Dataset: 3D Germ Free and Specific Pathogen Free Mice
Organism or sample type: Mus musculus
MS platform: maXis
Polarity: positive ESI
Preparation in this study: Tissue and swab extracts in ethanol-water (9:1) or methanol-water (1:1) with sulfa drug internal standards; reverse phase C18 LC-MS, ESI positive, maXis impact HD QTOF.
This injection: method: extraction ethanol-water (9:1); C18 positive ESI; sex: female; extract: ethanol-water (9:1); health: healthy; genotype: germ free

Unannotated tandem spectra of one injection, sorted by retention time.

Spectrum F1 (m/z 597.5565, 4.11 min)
strong (>30%): 129.1018 176.1089 221.1297
medium (5-30%): 86.0982 104.0598 120.0800 124.1090 130.0695 133.0678 161.0874 171.1110 183.1091 222.1301 226.1163 226.1552 249.1242 254.1672 314.1371 331.1630 339.2069 341.2198 346.2061 376.1476 381.8931 389.8903 393.7148 456.2775 459.2617 486.2434 523.9335 529.9888 539.2825 558.7932 575.2892 584.3501 590.2997

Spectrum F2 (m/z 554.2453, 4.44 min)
strong (>30%): 536.2359 554.2459
medium (5-30%): 102.0599 109.1077 118.0632 126.0180 131.0868 143.1174 168.8972 170.1084 199.0788 213.1636 222.1548 227.1803 239.1456 253.1820 255.2040 278.1425 290.1267 337.3050 352.1671 373.2672 380.1501 392.2795 407.8286 448.1687 455.2622 462.2656 497.7058 500.2069 509.2714 518.2222 522.2774 536.7545 537.2375 538.2435

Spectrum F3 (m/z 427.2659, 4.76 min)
strong (>30%): 427.2646
medium (5-30%): 97.1010 101.0241 121.1042 125.0316 154.1570 171.0742 178.0521 179.1785 187.1059 210.0867 225.9663 231.1412 250.0697 252.9416 253.0712 263.1240 276.2361 277.2447 295.1225 295.1874 296.1821 305.0915 319.1628 327.1781 328.1856 355.0977 355.1314 355.1801 357.1646 362.0765 382.1020 385.1934 388.4188 402.2078 425.2607

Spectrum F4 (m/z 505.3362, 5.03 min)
strong (>30%): 505.3344
medium (5-30%): 129.0963 135.0008 140.0687 147.0828 161.0847 178.0789 185.0156 213.0420 215.9299 218.9755 229.1572 231.0902 231.1174 246.1437 258.8948 278.9390 287.0278 290.8833 298.0019 327.0384 339.9208 340.7570 345.1635 361.3474 381.9743 399.0215 413.0160 413.2612 420.9680 446.1306 447.2860 487.2735
weak (<5%): 233.0282 240.3031 503.2206

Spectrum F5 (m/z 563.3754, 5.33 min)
strong (>30%): 563.3789
medium (5-30%): 110.0734 139.1176 149.0081 157.1332 176.9640 233.0708 255.1441 263.1149 265.1405 291.0259 300.9640 308.1727 316.9868 322.1714 323.0426 327.8911 329.0151 343.0471 356.2906 361.2078 369.0285 388.0084 409.1914 424.9214 441.2654 448.9106 457.2800 459.1991 462.9254 470.0006 477.2858 484.8022 505.1090 527.3469 561.2863

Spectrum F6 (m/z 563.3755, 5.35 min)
strong (>30%): 563.3734
medium (5-30%): 123.0570 133.9750 148.0052 187.9691 233.1679 235.1451 236.8766 243.1372 246.9865 255.1504 288.7447 295.0923 297.9334 304.2073 318.1415 338.9431 360.1016 360.8338 362.8681 375.1212 380.0576 385.0381 397.1298 411.0189 415.2046 416.9685 423.0589 444.8427 447.2273 450.9807 478.1590 493.2464 507.2108 507.5242 510.8076

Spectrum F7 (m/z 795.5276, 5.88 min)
strong (>30%): 409.2570 410.2606
medium (5-30%): 102.0539 134.0671 148.9596 158.1116 229.1183 270.1258 347.1461 348.2433 353.2804 406.9067 407.1794 409.3091 411.2692 413.1497 420.1164 425.2453 456.2774 471.2125 481.2155 529.0739 559.3853 562.2428 568.4676 572.1466 603.8805 605.4594 614.9412 635.2729 642.3922 665.0952 682.9720 706.2217 707.1517 708.9872

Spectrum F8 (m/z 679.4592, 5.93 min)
strong (>30%): 679.4590
medium (5-30%): 149.1319 151.0070 167.1222 184.0717 193.1195 199.0623 219.0286 232.2188 242.1897 244.9041 258.1088 261.9682 265.0401 277.2088 321.1268 369.2118 380.0887 383.0164 409.2396 410.3019 413.2466 435.0157 472.2182 474.0299 520.1544 528.9731 535.3333 555.1618 569.1263 579.2100 614.9558 615.8385 639.0962 655.1104 666.4285

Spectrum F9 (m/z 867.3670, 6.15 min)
strong (>30%): 453.1672 454.1678
medium (5-30%): 105.0575 142.9367 177.8876 194.9354 205.0634 255.0006 282.0914 325.8741 367.2198 372.9982 386.9588 407.1944 437.1926 438.1922 451.2247 453.2452 454.2169 455.1794 456.1998 457.2661 457.3443 518.8665 569.1487 569.2579 583.3254 584.7811 606.9260 647.7725 656.6311 658.0377 663.0598 670.8939 828.1451 863.2792

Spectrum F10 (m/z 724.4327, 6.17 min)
strong (>30%): 437.1927 438.1952
medium (5-30%): 120.0826 173.1239 174.8754 185.0721 204.0854 207.9113 216.1312 228.1799 248.9675 262.9692 267.0498 306.1340 310.6616 315.1413 363.3144 369.1843 370.9625 379.1700 387.1348 405.8718 436.2761 437.2748 438.2589 439.1981 440.4918 451.2332 454.1727 466.7902 515.8327 523.2089 591.0180 647.3776 666.7197 672.4189

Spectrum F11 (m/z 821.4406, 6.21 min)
strong (>30%): 437.1910
medium (5-30%): 80.9446 120.0803 157.0305 164.9956 227.1109 228.1346 237.1268 320.1683 330.1245 381.3985 391.2560 399.7156 402.1715 405.2269 407.2398 408.2441 437.1230 438.1981 438.9953 439.1979 448.1092 453.1657 550.0805 643.3022 758.8882
weak (<5%): 84.0828 169.0959 207.1121 227.1719 235.1077 382.1986 400.2245 407.2943 494.0266 525.2245

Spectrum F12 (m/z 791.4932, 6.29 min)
strong (>30%): 407.2406 408.2454
medium (5-30%): 86.0965 116.9947 149.0132 163.0285 164.9274 175.0759 184.0735 259.1577 277.2125 352.2838 353.2172 364.2445 368.2008 377.2577 404.1411 407.0675 408.3118 409.2384 412.7785 418.2406 437.1916 459.5405 465.2984 472.7590 485.9677 566.2996 603.3098 605.5627 617.0683 664.8601 714.3492 733.0117 745.0788 758.1198

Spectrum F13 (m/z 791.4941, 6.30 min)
strong (>30%): 407.2406
medium (5-30%): 152.9750 184.0665 217.0768 243.0817 256.8969 280.1725 297.1553 322.1181 345.8992 351.8357 387.1946 387.3237 394.2634 406.9269 407.3021 408.2433 409.2521 410.1412 410.2442 410.4915 413.2307 437.2079 474.0693 482.3022 499.8380 600.9583 601.1435 603.7245 605.5575 619.2178 679.1231 688.2710 691.2206 715.4119 734.9609

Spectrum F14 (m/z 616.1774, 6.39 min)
strong (>30%): 557.1624 616.1772
medium (5-30%): 85.1105 111.1165 119.0916 175.0940 185.1022 196.8667 203.0902 213.1146 228.9738 229.9765 283.9814 348.7106 357.1615 359.1968 361.2039 410.0203 426.7343 429.0576 436.1814 446.1265 447.1684 450.9174 462.8054 479.8208 480.1910 482.5592 490.9885 498.1367 555.1663 556.1400 558.1686 559.1700 614.1863 614.4332

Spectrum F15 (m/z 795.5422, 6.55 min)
strong (>30%): 795.5413
medium (5-30%): 104.1041 119.0892 130.9980 155.0690 173.1291 184.0723 185.0759 186.0767 195.0076 261.0996 261.2217 337.2647 383.2179 385.2745 394.2543 407.2513 421.3018 423.2656 453.1691 483.2528 490.9391 497.1964 501.1573 503.2376 506.2297 520.3346 527.3091 542.3271 546.2507 620.1808 620.2300 625.1809 709.3560 719.1470 734.7485

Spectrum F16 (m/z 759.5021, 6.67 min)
strong (>30%): 391.2447 392.2494
medium (5-30%): 184.0717 393.2563
weak (<5%): 104.1043 109.9420 127.1501 151.1486 185.0820 222.9231 231.7524 235.0779 240.0998 301.1880 313.3271 323.2318 363.2013 364.2097 391.0565 391.3064 394.2422 394.6813 395.1672 395.2771 429.1110 493.1756 493.2992 498.3540 503.0735 558.2242 589.2852 607.3924 679.0341 679.1325 723.3389 743.7106

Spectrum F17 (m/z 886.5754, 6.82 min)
strong (>30%): 518.3227 519.3255
medium (5-30%): 104.1058 184.0725 212.1870 270.2236 335.2023 340.3095 341.3179 371.1393 385.2799 386.2794 437.2199 449.7067 452.5101 459.2430 460.2587 460.3967 500.2419 507.2913 507.3629 515.3236 516.1001 518.3898 518.9717 522.1737 543.1991 549.0150 622.1887 628.5439 629.5266 633.3750 665.1717 707.4421 769.3638 853.4095

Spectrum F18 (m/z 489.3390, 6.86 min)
strong (>30%): 489.3395
medium (5-30%): 97.0992 114.0398 118.0828 156.9364 171.0667 184.0688 184.0918 185.0752 187.0845 220.7885 223.1132 240.0999 302.0823 309.0946 313.2745 317.0186 321.0235 322.1464 343.2312 350.0483 363.2280 365.1513 373.9594 381.0194 386.0920 401.1623 403.1820 411.1842 418.2929 419.1722 420.1881 437.1785 486.1248 487.2799 487.3747

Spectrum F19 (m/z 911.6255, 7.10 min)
strong (>30%): 184.0760 283.0184 911.6227
medium (5-30%): 105.0739 117.0911 234.1672 299.0112 316.9897 341.3145 393.2622 394.2544 395.2853 453.3213 475.8311 486.2992 488.2431 509.3700 523.3909 532.3332 544.3348 560.3060 606.4073 614.3781 652.5423 684.3530 762.3760 850.6114 854.0876 872.8963 873.0314 877.3596 892.5591 898.4759 907.4537 908.5406 908.8375

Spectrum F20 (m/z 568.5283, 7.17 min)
strong (>30%): 184.0722 242.2827
medium (5-30%): 96.9189 99.1152 108.0430 123.8630 124.9983 126.9998 143.1031 166.0674 185.0072 185.0721 186.1066 216.8654 226.9565 239.9547 243.2875 244.2931 245.0250 270.1579 271.1389 283.1107 302.0852 313.2774 313.3337 327.1853 339.9204 349.2443 365.3064 409.2871 448.2613 455.1731 460.7586 467.2499 475.1203 566.3934

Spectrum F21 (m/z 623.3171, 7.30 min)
strong (>30%): 184.0733
medium (5-30%): 97.0992 120.9645 176.0634 185.0758 188.0946 195.0056 203.0522 211.0680 214.7778 242.1124 242.2857 265.0061 283.0168 308.2914 313.2822 315.2162 341.3073 343.3049 349.2294 373.2333 443.2462 444.2640 447.2149 464.2650 471.2097 496.2223 500.2289 508.7925 524.7208 540.0119 620.4031 623.3105
weak (<5%): 124.9983 348.0912 621.4035

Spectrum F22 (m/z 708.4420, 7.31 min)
strong (>30%): 184.0740
medium (5-30%): 83.9209 107.9338 139.1129 183.0284 185.0807 207.0614 239.2321 242.2795 259.0742 286.9964 341.3096 343.1502 364.2593 377.2225 383.2188 383.2694 385.2841 409.1714 427.1453 461.2674 464.2822 475.7238 522.2648 525.3220 535.3519 567.3393 567.4041 569.3554 576.1523 589.3581 627.1074 635.3680 658.4047 659.2689 659.4111

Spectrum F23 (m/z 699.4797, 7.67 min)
strong (>30%): 347.2201 375.2486
medium (5-30%): 184.0726 267.2715 345.1846 346.9312 348.2213 350.2790 350.3087 357.7103 372.2316 376.2542 439.3391 440.3449 463.3437 697.7736
weak (<5%): 175.0993 177.1151 181.0303 186.0798 233.1527 295.3383 308.2006 325.2292 331.2433 333.2473 342.3074 349.2826 350.3683 377.2456 383.1781 399.2401 441.3572 479.0201 569.3208 612.6412

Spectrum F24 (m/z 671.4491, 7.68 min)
strong (>30%): 347.2195 348.2209
medium (5-30%): 109.0996 147.9569 156.0959 164.0171 174.8890 184.0732 216.8366 261.0714 281.1114 292.8294 315.1933 319.2182 335.1770 345.0603 345.2322 345.2574 346.1911 346.9128 349.2781 368.3186 370.2515 371.2561 375.2502 434.4438 440.2930 463.4045 477.3493 478.3635 500.1266 510.4170 669.3364
weak (<5%): 158.1740 350.2300 469.2468

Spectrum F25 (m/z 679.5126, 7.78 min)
strong (>30%): 351.2515
medium (5-30%): 165.1120 184.0722 194.1167 350.3027 352.2527 353.2538
weak (<5%): 70.0848 86.0946 111.0979 122.9381 125.0009 181.1241 195.0443 234.9838 289.1708 304.0586 306.2382 349.1418 350.2347 355.1400 357.3348 369.1969 381.2566 385.1868 392.2846 422.4341 493.1367 498.3238 517.3389 537.7928 622.3333 624.4575 647.8708 676.4270 677.4160

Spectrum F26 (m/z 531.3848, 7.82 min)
strong (>30%): 531.3860
medium (5-30%): 101.0661 121.1174 143.0105 143.0295 144.0130 147.1429 158.0063 164.0448 164.9269 171.0717 192.0351 213.0215 236.9191 281.1176 311.1981 320.1902 355.1129 371.1656 429.2712 479.3240 529.3336
weak (<5%): 184.0676 405.3076 415.2649 475.2635

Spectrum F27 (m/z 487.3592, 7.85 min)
strong (>30%): 487.3585
medium (5-30%): 87.1008 95.0204 121.1093 126.0274 133.0013 152.1131 181.9918 182.0266 184.0705 190.0901 197.1316 223.0984 247.0835 257.1262 266.0508 311.1928 312.1912 319.2204 329.1270 343.1245 343.9793 365.1894 381.1980 427.2152 433.0157 440.3223 441.3053 444.2646 445.2413 465.1393 479.0203 479.4729 483.2803 485.3430
weak (<5%): 433.2928

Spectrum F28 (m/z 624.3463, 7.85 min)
strong (>30%): 184.0729
medium (5-30%): 99.0467 106.0483 107.0846 113.0591 121.1001 140.0641 154.9432 158.9650 176.0924 179.8901 183.2247 185.0703 186.0799 235.1696 237.1093 250.1772 258.1057 263.8635 267.1576 269.9363 293.1799 297.1806 297.2408 313.2711 315.1280 327.2256 329.2091 340.0494 351.2567 439.3440 449.3614 485.3627 578.3254 621.4496 622.4223

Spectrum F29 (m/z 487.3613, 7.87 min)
strong (>30%): 487.3614
medium (5-30%): 87.0415 90.9740 108.0949 110.9784 133.9981 142.0307 153.1225 155.0397 156.0661 178.8944 184.0733 184.0922 210.0757 210.8717 213.1583 214.1287 217.0211 219.2082 245.0287 247.0773 257.2633 259.0551 273.0775 311.1860 382.1457 385.2841 399.0497 407.3279 433.7026 460.2605 467.0663 485.4109
weak (<5%): 157.0137 205.0441 351.2582

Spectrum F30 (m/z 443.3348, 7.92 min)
strong (>30%): 443.3344
medium (5-30%): 91.0669 112.9979 125.0208 155.0125 177.9889 180.9448 184.0754 205.0583 211.1403 257.0498 260.0896 274.0047 324.3446 371.1933 379.1943 386.1705 386.2252 399.2394 420.7524
weak (<5%): 123.0395 184.1894 242.0291 267.1935 270.1520 311.1462 313.2783

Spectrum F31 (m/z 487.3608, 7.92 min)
strong (>30%): 487.3604
medium (5-30%): 80.9521 121.0346 131.0189 144.9787 145.8441 155.0150 157.0959 159.0654 163.1096 164.0809 170.0985 184.0809 242.2765 264.9206 286.1631 303.2238 311.2094 360.1849 367.1921 376.1078 395.1638 411.1926 419.1678 419.2166 471.3508 479.4078 483.2150

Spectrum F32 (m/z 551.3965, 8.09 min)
strong (>30%): 337.2037 374.2576 374.7584 375.2623
medium (5-30%): 86.1185 109.1058 131.0052 134.0901 137.0178 184.0675 193.1112 195.1358 197.1210 197.1653 199.0595 206.1252 215.1275 242.2825 243.1373 243.1590 244.1457 260.0509 319.1899 329.2423 338.2043 339.2250 374.1517 374.3440 375.7581 377.3035 394.2276 394.7803 420.2385 423.2758 507.3138 519.6694

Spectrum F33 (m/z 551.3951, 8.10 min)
strong (>30%): 374.2542 374.7607
medium (5-30%): 93.0695 109.1037 131.0006 132.1041 155.1386 180.9607 184.0759 197.0760 197.1150 206.1230 219.1727 241.2162 243.1454 263.2502 302.1928 318.2089 320.2001 330.8528 337.2046 337.2820 371.2274 374.0842 374.3438 374.8300 375.2648 375.7701 376.7592 377.9640 383.2498 393.2340 393.2937 394.2275 395.2814 549.3831

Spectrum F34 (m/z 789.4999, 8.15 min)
strong (>30%): 184.0724 435.2194
medium (5-30%): 80.9477 82.0376 123.0855 166.1648 185.0754 230.0787 255.0548 297.1786 313.2693 319.1879 337.2003 337.2698 367.1324 377.2025 377.2657 378.2714 390.2939 391.2566 393.2349 399.9985 429.7079 431.2215 433.2697 435.2763 436.2285 437.1911 437.2260 444.2847 603.5312 604.5339 605.5609 612.6156 786.5943 786.6359

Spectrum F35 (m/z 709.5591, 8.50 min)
strong (>30%): 353.2661 379.2823
medium (5-30%): 354.2715 380.2842
weak (<5%): 351.2485 355.2743 377.2728 378.2932 381.2841

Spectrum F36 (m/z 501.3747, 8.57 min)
strong (>30%): 501.3715
medium (5-30%): 111.1146 122.0646 124.9986 127.1122 133.0977 140.0665 143.9490 152.9898 205.1296 253.1605 305.2452 323.1501 325.9685 335.2610 337.2731 353.1498 355.2973 379.2757 390.3027 413.3116 428.3009 441.2783 458.2799 461.2678 465.2939 486.3664
weak (<5%): 234.9259 235.1697 313.2150 340.8456 342.2599 454.9963 457.2931 497.4145 499.3651

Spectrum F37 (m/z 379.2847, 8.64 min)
strong (>30%): 379.2807
medium (5-30%): 70.9143 109.0913 141.1035 142.9798 182.1044 221.1369 223.1519 230.2541 240.0599 256.1803 264.2705 267.0732 300.1714 335.3080 365.3072 375.2754
weak (<5%): 127.0269 251.1685 267.1576

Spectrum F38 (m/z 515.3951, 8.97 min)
strong (>30%): 515.3915
medium (5-30%): 65.0467 95.0827 113.0002 115.0272 118.0961 132.0976 135.0035 143.0206 190.0137 206.0020 211.0945 230.9307 233.1078 251.0494 257.2734 258.8285 262.7287 277.1731 283.2675 289.1543 306.3128 339.2881 341.1985 354.9495 363.3160 391.1324 395.0381 442.2023 459.8010 469.3167 478.1994 487.3013 513.3775
weak (<5%): 447.1570

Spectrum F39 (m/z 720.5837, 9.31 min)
strong (>30%): 184.0739
medium (5-30%): 108.1071 157.1227 173.0716 175.1437 185.0767 203.1239 213.1433 215.1243 283.2546 300.8186 315.0286 324.8381 359.0871 361.1996 361.3432 364.2700 365.1925 371.8552 374.9859 390.8399 420.9797 442.2465 456.2043 514.4704 523.4911 551.3969 558.4584 574.4920 577.3256 594.5367 625.4995 651.4563 667.1769 718.1669 718.5079

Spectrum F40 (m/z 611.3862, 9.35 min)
strong (>30%): 611.3837
medium (5-30%): 51.0422 87.0455 88.0515 117.1022 138.0553 145.0841 157.0786 158.1292 229.1469 235.1271 255.1507 261.1487 284.8166 299.1118 313.2713 319.0254 345.2195 354.2864 388.2359 391.2184 404.9326 424.7457 441.1740 449.4419 457.2805 468.2789 473.2864 494.2409 565.5806 571.2963 592.2383 597.4502 609.1094 609.3924
